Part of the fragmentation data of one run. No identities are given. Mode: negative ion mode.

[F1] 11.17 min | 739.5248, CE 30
x=148.8201 y=5, x=148.8305 y=9, x=148.8404 y=6, x=148.8514 y=4, x=277.2175 y=11, x=278.2207 y=12, x=279.2330 y=100, x=280.2365 y=70, x=281.2489 y=7, x=476.2775 y=4, x=687.5435 y=8, x=739.5164 y=3

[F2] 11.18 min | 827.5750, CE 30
x=277.2173 y=3, x=279.2330 y=100, x=280.2364 y=63, x=281.2487 y=3, x=505.3136 y=3, x=767.5430 y=9

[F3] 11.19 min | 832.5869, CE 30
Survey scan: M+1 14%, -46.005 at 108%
x=75.0085 y=7, x=81.9997 y=5, x=88.9315 y=6, x=165.7967 y=6, x=259.7392 y=6, x=279.2330 y=65, x=280.2366 y=100, x=281.2397 y=39, x=281.2503 y=34, x=282.2534 y=78, x=283.2554 y=71, x=284.2581 y=29, x=340.1174 y=6, x=553.4406 y=6, x=772.5696 y=25

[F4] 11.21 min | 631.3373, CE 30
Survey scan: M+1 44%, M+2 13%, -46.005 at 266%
x=159.0847 y=100

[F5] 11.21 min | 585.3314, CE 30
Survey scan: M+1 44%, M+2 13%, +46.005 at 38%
x=159.0846 y=100

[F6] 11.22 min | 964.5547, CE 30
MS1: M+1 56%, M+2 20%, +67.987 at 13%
x=79.0187 y=3, x=112.9855 y=100, x=190.9803 y=4, x=208.8821 y=4, x=219.1480 y=4, x=227.8544 y=3, x=255.2330 y=3, x=281.2490 y=5, x=444.2473 y=4, x=460.8375 y=4, x=829.0762 y=4

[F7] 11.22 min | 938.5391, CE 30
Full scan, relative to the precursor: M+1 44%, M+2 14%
x=112.9855 y=100, x=123.9792 y=7, x=129.9366 y=7, x=135.0037 y=6, x=215.0478 y=7, x=283.7897 y=6, x=307.2402 y=6, x=313.2829 y=6, x=329.7068 y=6, x=336.4012 y=6, x=406.7168 y=7, x=473.5614 y=7, x=490.9323 y=6, x=503.5585 y=7, x=581.7019 y=7

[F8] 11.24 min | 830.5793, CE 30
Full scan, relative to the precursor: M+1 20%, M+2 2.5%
x=168.0431 y=6, x=224.0693 y=3, x=279.2333 y=100, x=280.2366 y=97, x=281.2482 y=85, x=282.2520 y=99, x=283.2550 y=35, x=505.3130 y=4, x=506.3186 y=4, x=507.3286 y=3, x=508.3312 y=4, x=770.5620 y=23

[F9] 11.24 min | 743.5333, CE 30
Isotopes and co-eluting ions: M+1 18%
x=107.8632 y=4, x=140.0115 y=4, x=150.8619 y=5, x=186.8588 y=5, x=192.8859 y=4, x=255.2331 y=10, x=256.2368 y=7, x=277.2171 y=22, x=278.2205 y=35, x=279.2346 y=80, x=280.2368 y=100, x=281.2399 y=42, x=282.2543 y=40, x=283.2553 y=18, x=284.2680 y=17, x=285.2709 y=9, x=406.4098 y=5, x=430.9372 y=4, x=503.9109 y=4, x=743.5325 y=8

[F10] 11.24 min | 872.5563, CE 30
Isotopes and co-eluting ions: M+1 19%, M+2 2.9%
x=89.0242 y=7, x=112.9855 y=100, x=113.9886 y=10, x=114.9895 y=5, x=120.0318 y=5, x=120.9786 y=5, x=147.8996 y=4, x=180.9036 y=4, x=269.2901 y=5, x=279.2331 y=14, x=326.6682 y=5, x=406.8450 y=5, x=427.2214 y=5, x=442.7797 y=6, x=500.2158 y=5, x=619.5901 y=4, x=655.3790 y=5

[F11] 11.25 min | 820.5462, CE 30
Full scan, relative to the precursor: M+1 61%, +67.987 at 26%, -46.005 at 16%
x=93.0942 y=3, x=118.9988 y=3, x=168.0429 y=5, x=224.0682 y=4, x=279.2331 y=96, x=280.2363 y=14, x=281.2489 y=100, x=282.2518 y=17, x=283.2551 y=5, x=407.7924 y=4, x=407.8274 y=4, x=504.3105 y=5, x=506.3224 y=5, x=768.5580 y=10, x=770.5638 y=4

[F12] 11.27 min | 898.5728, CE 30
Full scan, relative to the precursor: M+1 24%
x=112.9855 y=100, x=113.9890 y=8, x=114.9897 y=5, x=228.2815 y=4, x=502.1381 y=3, x=659.3688 y=4

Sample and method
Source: Helicoverpa armigera
Acquired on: Thermo Fusion Tribrid Orbitrap
Study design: Helicoverpa armigera larvae were fed an artificial diet with or without a recombinant Capsicum annuum protease inhibitor (rCanPI-7). Whole larvae were sampled at early, mid and late response times for lipidomics to study metabolic and lipid adaptation to dietary protease inhibitor stress.
Treatment: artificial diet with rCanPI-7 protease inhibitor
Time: late response (48 h)
Medium: artificial diet
Method: negative mode
Material: whole larvae
Study: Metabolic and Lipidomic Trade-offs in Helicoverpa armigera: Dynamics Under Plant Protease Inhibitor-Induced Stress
